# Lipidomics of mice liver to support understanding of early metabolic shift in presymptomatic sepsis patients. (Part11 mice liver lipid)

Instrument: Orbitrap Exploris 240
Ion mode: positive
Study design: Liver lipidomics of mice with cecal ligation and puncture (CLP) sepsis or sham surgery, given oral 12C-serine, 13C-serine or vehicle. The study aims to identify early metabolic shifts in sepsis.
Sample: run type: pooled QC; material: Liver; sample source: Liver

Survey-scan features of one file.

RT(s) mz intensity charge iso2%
624 863.252 2.3e6 1 47
626 834.220 1.8e7 1 68
626 848.616 4.5e6 1 19
627 718.575 3.8e6 1 19
628 790.535 1.3e7 1 14
628 806.507 4.2e6 - -
628 841.643 3.2e6 - -
629 1026.319 4.8e6 - -
629 1028.320 4.1e6 1 35
629 787.531 2.1e6 1 -
630 768.553 4.6e8 1 13
630 202.078 5.2e6 - -
630 998.288 8.9e7 1 91
630 1054.351 5.4e6 1 93
631 744.553 7.7e6 1 13
631 1027.321 4.5e6 - -
632 736.543 5.8e7 1 13
632 663.454 3.6e7 1 12
632 748.585 7.2e6 1 10
632 764.576 3.0e6 - -
632 680.480 2.5e7 1 12
633 708.512 2.1e7 1 -
633 796.621 7.3e6 1 14
633 706.497 3.0e6 1 -
634 722.527 7.7e6 1 -
635 794.569 5.1e6 1 17
635 685.435 3.1e6 1 13
635 710.518 2.4e6 1 -
636 820.621 3.8e7 1 16
636 842.603 3.4e6 1 17
636 701.409 2.3e6 1 15
644 744.590 5.1e6 1 -
653 720.590 1.9e7 1 12
653 655.470 4.1e6 1 15
654 639.496 4.8e6 1 12
654 634.541 4.1e6 1 12
655 774.601 3.5e6 1 15
655 662.572 2.3e6 1 12
656 744.554 1.5e7 1 12
656 836.616 3.6e6 1 20
